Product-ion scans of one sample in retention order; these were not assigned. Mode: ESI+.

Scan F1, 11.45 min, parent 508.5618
<peaks>
132.9836; I=36
158.9583; I=50
195.1016; I=30
198.9594; I=16
200.9508; I=42
226.9555; I=100
227.0695; I=35
232.9277; I=30
239.9660; I=30
243.2823; I=42
265.9733; I=41
270.3010; I=26
304.9659; I=27
337.2370; I=30
373.1348; I=12
379.1754; I=31
387.1653; I=28
423.2024; I=37
447.2729; I=30
450.5196; I=17
</peaks>

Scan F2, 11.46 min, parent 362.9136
<peaks>
90.9804; I=18
117.0747; I=18
149.1137; I=17
158.9649; I=100
226.9468; I=24
227.9472; I=15
230.0630; I=14
231.0586; I=13
232.0563; I=18
233.0625; I=13
240.0576; I=26
242.0589; I=13
269.1061; I=12
361.2614; I=14
</peaks>

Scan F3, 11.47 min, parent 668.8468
<peaks>
132.9865; I=18
158.9651; I=33
165.1135; I=12
200.9585; I=11
226.9509; I=100
226.9897; I=14
227.9518; I=12
237.1546; I=16
242.9266; I=11
283.2615; I=16
294.9362; I=21
296.9404; I=15
301.2081; I=15
303.2563; I=12
311.2903; I=16
333.9573; I=14
362.9287; I=51
364.9282; I=24
384.3957; I=14
430.9203; I=39
431.9202; I=12
447.9192; I=12
493.1350; I=12
498.9075; I=20
502.8790; I=13
531.3699; I=12
541.4504; I=12
576.9446; I=12
</peaks>

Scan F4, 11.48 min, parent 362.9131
<peaks>
74.8803; I=10
90.9770; I=13
91.9793; I=19
158.9642; I=100
181.0859; I=12
213.9323; I=11
226.9504; I=44
230.0667; I=23
231.0584; I=15
232.0662; I=10
232.9887; I=4
233.0738; I=12
240.0495; I=11
241.0681; I=14
295.0800; I=6
305.1643; I=12
361.1389; I=7
</peaks>

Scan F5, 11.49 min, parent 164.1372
<peaks>
93.0705; I=6
105.0668; I=6
107.0755; I=17
115.0524; I=6
120.0799; I=32
121.0893; I=9
124.8878; I=4
134.0956; I=100
135.1036; I=100
136.1077; I=16
136.9674; I=3
146.0909; I=9
147.0979; I=8
148.1116; I=29
149.1212; I=35
150.1207; I=9
162.1319; I=8
</peaks>

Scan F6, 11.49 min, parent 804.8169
<peaks>
107.9649; I=9
158.9609; I=11
159.9599; I=10
226.9492; I=100
242.9288; I=13
265.9638; I=14
270.9790; I=10
294.9308; I=23
352.9076; I=9
362.9249; I=22
363.9418; I=9
396.9024; I=12
419.2571; I=14
430.9085; I=28
464.8680; I=12
484.2594; I=12
485.3330; I=9
499.8958; I=12
527.9512; I=14
563.5267; I=13
566.8791; I=9
566.9808; I=10
634.8563; I=10
672.8226; I=9
676.8759; I=10
702.8694; I=23
770.8589; I=10
801.5134; I=12
</peaks>

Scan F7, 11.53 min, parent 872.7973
<peaks>
158.9625; I=22
226.9529; I=100
227.9543; I=23
294.9369; I=22
296.9330; I=14
353.9221; I=12
362.9311; I=24
430.9115; I=42
431.9276; I=12
446.8871; I=16
447.9016; I=14
461.8915; I=12
491.0283; I=12
498.9059; I=40
531.8691; I=11
537.9079; I=22
562.5031; I=14
597.0543; I=16
600.8436; I=15
605.9179; I=23
634.8588; I=15
634.8974; I=11
638.8475; I=13
668.8651; I=13
760.8113; I=12
770.8448; I=20
787.8353; I=13
838.8307; I=15
</peaks>

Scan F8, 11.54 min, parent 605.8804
<peaks>
129.9861; I=21
131.0062; I=15
158.9634; I=15
174.9527; I=16
184.8902; I=16
197.9686; I=31
200.9525; I=100
206.1112; I=19
216.9238; I=20
221.9697; I=20
226.9538; I=77
227.9467; I=21
242.9286; I=21
257.1457; I=14
265.9586; I=58
266.9645; I=24
267.9055; I=17
294.9410; I=18
303.9875; I=16
336.9373; I=17
375.0143; I=31
443.3517; I=15
447.3584; I=19
447.9048; I=20
503.4226; I=18
535.3998; I=16
587.5129; I=14
603.5492; I=15
</peaks>

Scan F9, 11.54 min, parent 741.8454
<peaks>
129.9874; I=21
148.0557; I=12
184.0739; I=14
197.9787; I=17
200.9516; I=36
226.9528; I=100
243.9322; I=13
265.9636; I=65
266.9682; I=18
336.9276; I=54
336.9749; I=16
352.9008; I=16
354.9037; I=17
362.9277; I=14
401.9263; I=25
404.9143; I=16
405.9103; I=14
422.8932; I=14
430.9083; I=26
443.1170; I=14
455.2729; I=21
469.9233; I=26
472.9492; I=15
488.9313; I=14
582.8754; I=14
609.4944; I=17
641.6271; I=14
672.5399; I=15
</peaks>

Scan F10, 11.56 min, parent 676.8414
<peaks>
156.1371; I=17
158.9623; I=14
200.9545; I=26
221.9767; I=15
226.9505; I=100
265.9600; I=17
294.9419; I=33
333.9493; I=23
336.7408; I=15
336.9282; I=81
401.9261; I=24
404.9162; I=66
406.9972; I=22
430.9132; I=27
431.9396; I=15
447.9120; I=16
448.8956; I=16
469.9282; I=20
472.9046; I=26
537.9027; I=16
541.8952; I=15
583.8711; I=15
585.8671; I=17
608.8699; I=15
636.8865; I=17
647.8522; I=15
647.9028; I=14
673.5099; I=22
</peaks>

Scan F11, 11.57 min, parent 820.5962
<peaks>
126.0293; I=42
184.0673; I=44
201.0822; I=44
220.1128; I=52
226.9529; I=100
243.9417; I=43
265.9568; I=47
294.9369; I=43
305.1648; I=43
307.9419; I=47
342.1935; I=51
362.9275; I=71
397.2401; I=53
409.1121; I=43
410.1553; I=43
411.8580; I=50
421.8985; I=53
430.9102; I=59
434.9023; I=46
472.9058; I=46
489.9130; I=45
530.8781; I=69
540.8890; I=44
561.2574; I=58
566.8927; I=50
602.1954; I=44
752.6266; I=43
818.6356; I=51
</peaks>

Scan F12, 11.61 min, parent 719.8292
<peaks>
147.0744; I=17
158.9640; I=35
200.9524; I=17
226.9540; I=100
241.0165; I=16
242.9254; I=50
243.9418; I=50
263.0291; I=16
265.9576; I=57
265.9810; I=23
270.9800; I=15
310.9252; I=19
311.9402; I=17
351.2061; I=15
354.9119; I=18
362.9255; I=39
378.9043; I=17
379.9169; I=21
388.9508; I=20
430.9128; I=18
469.9425; I=17
472.9067; I=15
522.6164; I=18
566.8785; I=15
587.5235; I=17
597.8726; I=17
660.8968; I=17
718.1284; I=17
</peaks>

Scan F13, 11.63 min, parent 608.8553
<peaks>
129.9896; I=19
147.0651; I=17
158.9687; I=21
159.9699; I=13
197.9670; I=16
200.9503; I=100
201.9547; I=12
202.9911; I=12
206.1078; I=14
221.1499; I=12
226.9227; I=15
226.9497; I=35
227.9521; I=15
243.9409; I=12
265.9567; I=24
266.9805; I=19
270.9702; I=13
336.9232; I=34
338.2722; I=12
339.1585; I=12
353.9699; I=15
356.0698; I=13
375.9311; I=14
384.0390; I=12
402.2487; I=12
431.1782; I=15
540.3325; I=11
606.9161; I=15
</peaks>

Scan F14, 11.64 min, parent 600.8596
<peaks>
49.9501; I=13
157.0210; I=10
158.9616; I=13
165.1102; I=12
200.9491; I=11
226.9496; I=100
258.9225; I=15
259.9097; I=12
270.9788; I=15
294.9328; I=17
326.8977; I=11
328.0865; I=12
328.8872; I=12
362.9280; I=62
430.9141; I=55
431.9141; I=14
461.8817; I=14
498.9031; I=11
507.1523; I=14
533.4753; I=14
562.4543; I=12
566.8751; I=17
572.0384; I=17
579.8617; I=13
585.3522; I=14
597.4722; I=14
598.7024; I=11
599.3551; I=14
</peaks>

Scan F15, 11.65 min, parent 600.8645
<peaks>
129.9893; I=16
158.9637; I=93
165.1123; I=14
197.0659; I=16
200.9515; I=14
226.9493; I=100
243.9309; I=15
244.9920; I=13
294.9360; I=17
304.2357; I=16
328.8539; I=13
336.9286; I=14
362.9229; I=38
376.3238; I=15
394.9092; I=19
396.8812; I=15
430.9155; I=82
431.9205; I=17
437.1799; I=12
465.2570; I=18
466.1289; I=13
484.9982; I=17
498.9073; I=13
566.2872; I=19
566.8941; I=27
580.8909; I=13
582.8784; I=13
587.8524; I=12
</peaks>

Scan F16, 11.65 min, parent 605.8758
<peaks>
129.9913; I=21
136.1111; I=17
158.9634; I=33
179.0663; I=23
197.9714; I=44
200.9500; I=100
226.9504; I=67
227.9455; I=16
229.2123; I=14
265.9636; I=34
266.9554; I=13
268.9377; I=33
294.9492; I=17
304.9756; I=20
319.2707; I=21
336.9203; I=30
337.0498; I=15
362.9281; I=17
363.1677; I=15
373.2300; I=17
378.9149; I=20
417.1272; I=17
420.8751; I=13
430.9127; I=15
485.4366; I=20
504.3895; I=16
585.4866; I=17
603.4915; I=15
</peaks>

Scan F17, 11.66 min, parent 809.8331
<peaks>
150.1246; I=33
158.9619; I=33
226.9515; I=100
242.9218; I=12
243.9278; I=13
265.9613; I=29
296.6811; I=13
331.0228; I=14
349.2409; I=14
362.9225; I=20
379.9073; I=12
401.9426; I=40
404.9154; I=18
430.9081; I=24
441.9132; I=14
469.9160; I=14
471.0616; I=13
498.9001; I=16
536.1203; I=12
540.8973; I=18
583.8494; I=12
584.8837; I=11
608.8478; I=14
623.4501; I=12
635.9149; I=17
702.8672; I=11
770.8749; I=11
779.1467; I=12
</peaks>

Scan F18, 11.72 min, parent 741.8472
<peaks>
129.9859; I=14
193.1269; I=15
197.9799; I=15
200.9518; I=35
226.9511; I=100
240.0579; I=15
256.9688; I=15
265.9633; I=44
276.9368; I=15
304.9720; I=13
336.9270; I=48
352.8988; I=17
366.9053; I=13
394.1975; I=15
401.9310; I=18
404.9146; I=19
408.1525; I=13
430.9131; I=21
434.8669; I=14
498.9378; I=14
524.8944; I=14
529.4776; I=14
560.1329; I=16
573.8326; I=13
605.5191; I=14
694.0833; I=17
694.8176; I=14
737.6616; I=14
</peaks>

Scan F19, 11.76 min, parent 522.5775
<peaks>
142.9587; I=53
184.0352; I=47
200.9500; I=44
205.1229; I=66
226.9504; I=100
230.8604; I=21
230.9451; I=36
267.1100; I=54
270.3103; I=46
270.9717; I=23
301.1198; I=48
303.2266; I=29
315.1556; I=57
320.8766; I=75
336.2613; I=38
366.9018; I=43
390.1110; I=41
455.3600; I=36
465.2444; I=22
481.4112; I=48
506.5195; I=46
517.5978; I=23
519.4558; I=26
520.5904; I=23
</peaks>

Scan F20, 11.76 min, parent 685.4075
<peaks>
200.9487; I=45
205.1571; I=68
216.9187; I=38
226.9482; I=100
279.1538; I=50
294.9434; I=60
327.2212; I=50
336.9258; I=56
353.8905; I=48
362.9279; I=40
376.1580; I=39
401.9565; I=44
407.2728; I=45
422.8823; I=43
430.9139; I=47
430.9231; I=50
463.1948; I=41
465.2015; I=39
469.9194; I=59
479.3916; I=51
502.2778; I=39
518.5082; I=43
566.8891; I=44
592.8428; I=45
645.2639; I=39
683.1430; I=49
683.4429; I=46
683.5150; I=52
</peaks>

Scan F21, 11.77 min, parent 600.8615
<peaks>
158.9645; I=27
174.9413; I=13
206.1188; I=10
226.9501; I=100
227.9575; I=12
228.1230; I=14
243.9341; I=18
258.0388; I=10
259.9197; I=15
264.9417; I=14
270.1239; I=14
362.9272; I=63
363.9281; I=12
369.8813; I=13
416.8958; I=12
422.8946; I=13
430.9120; I=57
431.9049; I=22
463.1862; I=13
464.8238; I=11
498.9045; I=16
529.4139; I=10
530.8481; I=11
534.4537; I=12
558.5472; I=11
572.8085; I=11
598.4187; I=18
598.6135; I=12
</peaks>

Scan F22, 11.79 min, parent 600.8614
<peaks>
158.9652; I=20
160.9698; I=12
218.9256; I=13
226.9502; I=100
227.9447; I=13
270.9791; I=11
294.9377; I=20
326.8996; I=11
353.0847; I=9
362.9237; I=19
363.9064; I=13
364.9246; I=12
383.1713; I=10
394.2951; I=10
394.8853; I=12
429.3056; I=9
430.9065; I=65
431.8991; I=13
447.8874; I=13
481.8766; I=10
489.3805; I=12
498.9062; I=14
511.9246; I=13
558.5544; I=13
566.8992; I=21
567.8776; I=10
570.8741; I=11
598.1097; I=11
</peaks>

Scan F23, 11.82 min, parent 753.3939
<peaks>
158.9586; I=5
200.9482; I=5
218.9112; I=5
242.9214; I=5
243.9414; I=5
277.9043; I=5
346.9567; I=4
352.8946; I=5
378.9065; I=5
396.8726; I=5
401.9437; I=7
405.3543; I=4
410.8663; I=6
430.9123; I=6
488.8575; I=5
625.5627; I=4
683.4276; I=5
685.4333; I=100
686.1096; I=4
686.4363; I=43
687.4301; I=15
688.2486; I=6
688.4210; I=4
690.8145; I=4
709.3734; I=11
711.3644; I=11
726.4659; I=4
750.6028; I=5
</peaks>

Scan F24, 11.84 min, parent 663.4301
<peaks>
129.9849; I=11
158.9669; I=14
201.9572; I=10
226.9505; I=34
239.9626; I=11
243.9312; I=10
265.9600; I=13
320.9624; I=14
352.9068; I=10
362.9217; I=12
363.1643; I=10
412.8505; I=11
430.9048; I=16
439.1902; I=10
495.2654; I=59
496.1330; I=10
496.2645; I=12
497.2842; I=11
530.4725; I=10
551.3270; I=100
552.3297; I=22
553.3381; I=27
555.1569; I=10
565.2275; I=11
583.8837; I=12
607.3917; I=69
608.3936; I=22
609.3907; I=21
</peaks>

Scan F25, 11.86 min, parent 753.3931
<peaks>
158.9616; I=13
159.9643; I=7
216.9226; I=11
226.9547; I=15
265.9628; I=7
267.1195; I=7
284.9120; I=6
294.9456; I=6
310.1093; I=10
338.9485; I=6
362.9200; I=8
377.0574; I=7
414.9512; I=7
430.9211; I=14
469.9079; I=8
558.8665; I=8
683.3763; I=7
685.4348; I=100
686.4369; I=66
687.0699; I=7
687.4444; I=25
687.5059; I=9
688.4367; I=17
688.4773; I=9
703.4420; I=7
709.3784; I=8
709.3929; I=7
710.3782; I=8
</peaks>

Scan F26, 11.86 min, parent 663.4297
<peaks>
126.0219; I=14
158.9650; I=26
173.0825; I=23
175.9613; I=20
200.9513; I=14
226.9521; I=26
251.1195; I=18
259.1298; I=14
260.0180; I=14
294.9421; I=17
336.9256; I=13
352.9022; I=31
362.9306; I=20
420.8869; I=14
439.1875; I=18
462.8688; I=13
489.8795; I=17
495.2667; I=82
496.2696; I=36
497.2528; I=14
551.3234; I=100
552.3317; I=36
553.3394; I=14
584.8738; I=15
607.3870; I=49
608.3953; I=29
661.4547; I=27
661.5315; I=15
</peaks>

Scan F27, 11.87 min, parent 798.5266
<peaks>
136.1105; I=100
137.1110; I=8
158.9603; I=17
174.9385; I=11
200.9485; I=9
226.9525; I=57
266.0926; I=10
283.0239; I=10
294.9373; I=13
352.9008; I=11
362.9206; I=24
388.8419; I=10
394.0038; I=10
394.9011; I=8
404.9061; I=10
430.9133; I=13
457.9324; I=10
488.8663; I=7
518.4941; I=8
540.4689; I=9
556.8453; I=11
624.8469; I=9
662.4481; I=8
685.4341; I=17
746.8788; I=8
770.8634; I=7
774.8469; I=9
795.4757; I=8
</peaks>

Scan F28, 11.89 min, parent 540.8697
<peaks>
98.9725; I=9
115.9632; I=12
129.9847; I=24
158.9621; I=17
174.9464; I=12
197.9748; I=7
200.9499; I=100
226.9498; I=35
242.9281; I=15
265.9518; I=12
269.8784; I=12
270.9813; I=14
282.2762; I=14
283.2819; I=14
287.0020; I=10
300.3085; I=17
343.2269; I=9
375.1393; I=11
391.2514; I=12
411.2018; I=13
449.1972; I=14
451.1481; I=13
466.8551; I=11
492.5791; I=17
507.2942; I=22
538.3481; I=8
538.5605; I=14
539.2628; I=13
</peaks>

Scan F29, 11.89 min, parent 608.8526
<peaks>
129.9915; I=15
158.9655; I=21
200.9520; I=100
201.9569; I=19
206.1987; I=19
220.1264; I=18
226.9492; I=72
227.9545; I=24
265.9582; I=67
270.9870; I=19
336.9252; I=69
338.9230; I=16
339.0073; I=15
362.9230; I=18
378.9022; I=16
401.9323; I=18
404.9122; I=74
406.9512; I=24
430.9132; I=20
434.3565; I=17
447.9055; I=32
472.8914; I=41
472.9336; I=20
526.9071; I=14
542.9385; I=16
563.2601; I=18
583.8781; I=15
587.1479; I=15
</peaks>

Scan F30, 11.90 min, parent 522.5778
<peaks>
90.9818; I=78
135.0084; I=75
135.0824; I=100
158.9637; I=61
200.9631; I=73
214.1300; I=55
226.9504; I=90
270.3217; I=100
270.9229; I=79
270.9622; I=63
272.8065; I=61
274.1723; I=91
282.2785; I=57
320.9698; I=52
339.0703; I=67
353.8686; I=46
419.2688; I=81
420.2841; I=49
452.3080; I=60
475.0144; I=49
478.3688; I=87
486.2491; I=52
517.3994; I=37
519.7242; I=67
520.2597; I=52
520.3868; I=66
520.4459; I=48
520.5639; I=58
</peaks>

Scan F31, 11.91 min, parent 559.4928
<peaks>
129.9918; I=20
140.9576; I=25
148.9355; I=28
149.0157; I=36
158.9666; I=92
179.0640; I=18
184.0733; I=30
195.0710; I=33
216.9301; I=38
217.9209; I=30
218.9209; I=62
219.0593; I=19
226.9485; I=100
227.9520; I=22
232.9216; I=21
242.9253; I=33
265.9602; I=28
282.9443; I=31
285.9181; I=23
294.9326; I=38
313.9736; I=25
353.8873; I=23
401.9332; I=28
434.8844; I=39
516.5229; I=40
543.4407; I=25
557.1755; I=27
557.3916; I=48
</peaks>

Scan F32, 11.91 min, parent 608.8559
<peaks>
118.1143; I=11
129.9918; I=26
135.0154; I=13
158.9668; I=13
197.9753; I=9
200.9507; I=100
201.9606; I=12
226.9508; I=50
227.0035; I=9
232.0598; I=9
239.9598; I=14
241.7543; I=10
265.9634; I=22
266.9570; I=11
268.7881; I=11
268.9402; I=11
271.0016; I=14
362.9253; I=9
378.9152; I=10
388.9411; I=13
414.2674; I=12
446.9024; I=10
454.1893; I=10
483.3658; I=10
519.1301; I=9
547.3261; I=9
576.3873; I=10
606.9010; I=10
</peaks>

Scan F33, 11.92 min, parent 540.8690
<peaks>
106.9518; I=9
129.9124; I=13
129.9927; I=14
135.0029; I=12
146.9892; I=12
158.9644; I=22
177.9765; I=13
198.9762; I=13
200.9511; I=100
201.9537; I=11
208.0609; I=8
226.9508; I=7
252.9590; I=9
265.9699; I=9
270.9819; I=8
281.2881; I=10
282.2744; I=8
283.2825; I=7
299.2995; I=10
300.3126; I=15
334.9492; I=13
336.9394; I=8
379.9196; I=10
481.2635; I=14
501.4047; I=7
537.5760; I=8
538.5728; I=10
539.2594; I=10
</peaks>

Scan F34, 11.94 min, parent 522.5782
<peaks>
129.9899; I=44
158.9750; I=51
162.9492; I=57
179.1392; I=62
181.9684; I=60
182.9765; I=60
200.9515; I=51
205.0839; I=57
221.9206; I=40
242.2504; I=51
251.1336; I=54
252.0996; I=60
252.9661; I=79
270.3148; I=99
291.0841; I=56
293.1862; I=53
319.1585; I=68
336.9237; I=58
350.9593; I=62
359.0964; I=70
384.1725; I=53
387.1703; I=65
408.8868; I=65
460.3401; I=41
518.6330; I=41
519.9255; I=47
520.4747; I=62
520.5110; I=100
</peaks>

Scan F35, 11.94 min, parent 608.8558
<peaks>
119.0074; I=9
129.9881; I=36
135.0089; I=10
158.9664; I=35
197.9787; I=9
200.9505; I=100
201.9608; I=9
202.9831; I=9
226.9503; I=24
227.9513; I=13
242.9230; I=10
243.9353; I=10
255.9471; I=11
257.9313; I=8
265.9625; I=13
277.1834; I=10
280.2668; I=9
294.9267; I=13
307.9455; I=11
336.9232; I=10
464.9160; I=10
475.8925; I=9
537.3126; I=11
540.4356; I=12
544.8537; I=9
571.4545; I=19
588.4876; I=9
606.3588; I=11
</peaks>

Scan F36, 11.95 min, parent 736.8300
<peaks>
226.9520; I=100
227.9518; I=12
228.0839; I=15
265.9626; I=20
294.9484; I=15
311.9348; I=17
333.2028; I=11
336.9295; I=21
362.9246; I=56
363.9307; I=23
367.1688; I=12
398.1790; I=14
430.9099; I=42
432.9313; I=14
436.8658; I=12
498.9042; I=20
500.8961; I=12
566.8892; I=28
592.5183; I=15
599.9094; I=15
634.8822; I=22
638.8495; I=12
671.4328; I=14
702.8043; I=11
702.8634; I=23
703.0840; I=12
704.8898; I=12
706.8409; I=15
</peaks>

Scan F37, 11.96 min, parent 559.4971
<peaks>
158.9628; I=100
200.9572; I=13
216.9189; I=58
218.9189; I=16
218.9736; I=11
226.9496; I=53
227.9577; I=11
230.0598; I=9
251.1577; I=17
276.9305; I=12
289.1777; I=12
294.9348; I=16
300.9299; I=16
336.9441; I=6
347.0094; I=13
358.1451; I=12
362.9215; I=13
367.9128; I=7
372.1506; I=11
420.9014; I=13
422.9110; I=12
426.1997; I=14
434.9005; I=11
516.1003; I=15
551.3602; I=10
551.4256; I=8
557.4378; I=10
557.7903; I=9
</peaks>

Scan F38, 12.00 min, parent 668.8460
<peaks>
158.9843; I=36
159.9878; I=13
200.9773; I=12
226.9756; I=100
228.9795; I=15
265.9902; I=15
294.9733; I=23
301.1714; I=19
352.9282; I=27
362.9660; I=36
363.7976; I=15
363.9639; I=14
394.9279; I=29
430.9627; I=82
431.9874; I=16
437.2444; I=13
446.9486; I=13
462.9394; I=14
463.9162; I=17
498.9538; I=23
500.0495; I=14
501.9829; I=13
507.1913; I=12
537.9807; I=15
566.9470; I=14
634.9525; I=36
635.9679; I=17
666.6959; I=13
</peaks>

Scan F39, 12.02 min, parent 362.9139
<peaks>
90.9929; I=42
108.0745; I=16
136.1072; I=8
158.9917; I=100
207.1707; I=21
212.1071; I=23
215.0653; I=19
221.0876; I=13
226.9890; I=67
230.0983; I=46
232.0943; I=21
232.1699; I=8
234.1331; I=12
240.0971; I=31
241.1005; I=16
242.0980; I=26
247.1989; I=17
274.2991; I=18
295.1686; I=20
344.2912; I=19
347.2149; I=15
347.2520; I=20
</peaks>

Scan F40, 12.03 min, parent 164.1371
<peaks>
104.0632; I=8
106.0809; I=15
107.0957; I=11
108.0973; I=9
114.9485; I=11
119.0951; I=11
120.1014; I=33
120.1225; I=12
121.1089; I=9
131.0901; I=7
132.1061; I=10
134.1197; I=78
135.1272; I=100
135.1661; I=11
136.1297; I=17
145.1145; I=7
145.1433; I=3
146.1185; I=6
147.1259; I=15
148.1363; I=35
149.1488; I=48
150.1493; I=8
162.1599; I=6
</peaks>

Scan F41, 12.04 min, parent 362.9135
<peaks>
90.9786; I=36
148.8107; I=6
158.9736; I=100
217.0442; I=13
226.9641; I=48
227.9713; I=12
230.0699; I=29
231.0708; I=13
232.0733; I=33
233.0688; I=11
234.2827; I=7
240.0748; I=31
242.0664; I=57
349.1949; I=11
355.1932; I=5
360.3807; I=10
</peaks>

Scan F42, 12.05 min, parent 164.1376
<peaks>
91.0592; I=5
92.0666; I=6
106.0733; I=3
107.0812; I=14
115.0568; I=5
119.0746; I=8
120.0869; I=19
121.0965; I=13
122.0972; I=7
134.1034; I=68
135.1107; I=100
135.9986; I=6
136.1151; I=14
136.1750; I=4
146.1068; I=7
147.1091; I=7
148.1196; I=17
148.9831; I=6
149.1289; I=19
150.1280; I=7
162.1429; I=7
</peaks>

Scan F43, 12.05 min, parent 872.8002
<peaks>
158.9736; I=19
201.0961; I=20
226.9640; I=100
227.9636; I=16
265.9810; I=15
294.9634; I=20
353.1108; I=19
362.9472; I=49
363.9713; I=13
382.3196; I=13
392.3624; I=17
430.9439; I=54
431.9451; I=25
469.9675; I=15
472.9319; I=20
472.9622; I=15
498.9314; I=18
534.0348; I=19
537.9420; I=17
566.9091; I=28
584.9333; I=18
599.8866; I=23
601.0327; I=15
602.4338; I=13
634.9150; I=20
667.8712; I=13
804.4443; I=18
829.5704; I=14
</peaks>

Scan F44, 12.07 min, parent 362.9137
<peaks>
55.9217; I=7
90.9760; I=14
104.9647; I=8
123.0463; I=11
158.9631; I=100
159.9697; I=8
161.1878; I=3
201.0138; I=10
214.0455; I=9
226.8385; I=10
226.9514; I=33
227.0184; I=9
227.2614; I=7
230.0606; I=13
232.0586; I=34
233.0612; I=9
240.0537; I=9
242.0558; I=20
351.1706; I=7
361.2594; I=10
</peaks>

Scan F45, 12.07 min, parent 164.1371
<peaks>
94.0771; I=6
104.0503; I=12
105.0687; I=8
109.0863; I=8
115.0544; I=9
119.0751; I=9
120.0799; I=37
121.0835; I=14
132.0693; I=5
133.0684; I=7
133.0844; I=9
134.0620; I=3
134.0948; I=85
135.1039; I=100
136.0487; I=6
136.1059; I=19
137.1226; I=7
137.1605; I=6
137.1768; I=5
138.0874; I=5
146.0906; I=8
147.1002; I=15
148.1103; I=32
149.0813; I=10
149.1190; I=27
150.1280; I=7
161.1120; I=7
162.1063; I=9
</peaks>

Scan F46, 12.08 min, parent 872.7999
<peaks>
104.1060; I=19
158.9646; I=39
226.9519; I=100
227.9565; I=16
265.9634; I=17
289.1746; I=14
294.9409; I=22
336.9152; I=17
342.1334; I=19
362.9283; I=41
430.9158; I=70
431.9137; I=16
498.8983; I=45
531.8351; I=14
566.9078; I=22
634.8755; I=26
639.5143; I=17
667.0779; I=14
690.0743; I=14
690.9005; I=14
702.8757; I=18
741.8526; I=14
770.8597; I=16
806.6058; I=18
807.5895; I=17
831.2825; I=21
838.8499; I=14
855.7953; I=14
</peaks>

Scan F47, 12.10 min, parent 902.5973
<peaks>
129.9916; I=14
158.9606; I=24
226.9505; I=100
250.1053; I=12
265.9533; I=14
294.9347; I=11
362.9247; I=87
363.9307; I=12
365.1237; I=10
430.9121; I=97
448.8982; I=11
498.8997; I=64
556.8553; I=11
566.8896; I=30
634.8799; I=28
640.8279; I=12
702.8555; I=10
703.5272; I=11
832.5502; I=12
834.6445; I=66
835.6520; I=44
835.7402; I=10
835.9243; I=15
836.6553; I=11
836.7646; I=14
837.6514; I=17
856.6446; I=13
899.6219; I=11
</peaks>

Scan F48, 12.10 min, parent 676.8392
<peaks>
158.9628; I=34
200.9498; I=30
226.9492; I=23
265.9662; I=39
266.9669; I=17
268.9513; I=14
270.9778; I=12
294.9369; I=15
311.9277; I=14
315.1238; I=15
336.9229; I=100
362.9227; I=29
377.2975; I=15
401.9352; I=13
402.9467; I=14
404.9175; I=51
430.9046; I=12
431.9256; I=14
450.9075; I=14
470.9323; I=14
472.9013; I=18
473.2024; I=13
474.9429; I=17
498.9060; I=20
538.9305; I=16
540.8866; I=17
589.8568; I=14
616.9529; I=14
</peaks>

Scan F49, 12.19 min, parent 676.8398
<peaks>
129.9842; I=17
158.9629; I=30
200.9478; I=44
226.9499; I=100
268.9334; I=16
310.2065; I=16
333.9501; I=29
336.9246; I=69
337.9114; I=16
338.9218; I=17
340.1504; I=14
362.9107; I=19
379.9149; I=21
401.9342; I=26
404.9114; I=33
430.8979; I=20
447.9060; I=17
448.3694; I=14
469.9250; I=15
470.9217; I=17
472.8980; I=55
474.8946; I=25
498.8972; I=25
500.8940; I=15
540.8944; I=16
579.9251; I=15
647.8673; I=17
658.1095; I=16
</peaks>

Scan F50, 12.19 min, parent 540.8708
<peaks>
129.9877; I=29
135.0007; I=11
158.9635; I=25
159.9663; I=15
171.0171; I=17
197.9708; I=11
200.9513; I=100
201.0917; I=6
202.9870; I=11
204.8428; I=7
226.9565; I=26
226.9962; I=7
227.9460; I=15
242.9178; I=7
265.9749; I=11
266.9626; I=13
269.1326; I=13
285.1766; I=9
310.9290; I=11
311.2870; I=8
336.9290; I=15
351.0457; I=11
432.1761; I=9
538.5864; I=5
539.3580; I=18
</peaks>

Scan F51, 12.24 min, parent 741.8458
<peaks>
158.9685; I=16
199.7834; I=17
200.9561; I=26
226.9518; I=45
242.9261; I=18
265.9630; I=100
267.9804; I=22
268.9750; I=19
289.1472; I=20
294.9370; I=17
336.9260; I=52
362.9230; I=35
363.9400; I=17
375.1492; I=16
401.9375; I=31
404.9125; I=42
430.9125; I=26
447.9184; I=25
465.2380; I=18
537.9448; I=16
540.8984; I=26
579.9111; I=18
592.8456; I=27
605.3351; I=18
650.8754; I=28
723.3846; I=20
723.4917; I=16
728.8063; I=17
</peaks>

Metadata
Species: Acropora yongei
MS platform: maXis
Preparation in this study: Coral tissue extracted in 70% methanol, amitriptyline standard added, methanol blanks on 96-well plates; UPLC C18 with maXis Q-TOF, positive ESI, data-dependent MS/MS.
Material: coral tissue extract
Extract: 70% methanol
Method: C18 UPLC, positive ESI, maXis Q-TOF
Data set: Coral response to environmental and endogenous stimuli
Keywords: coral, bleaching, growth, ontogeny
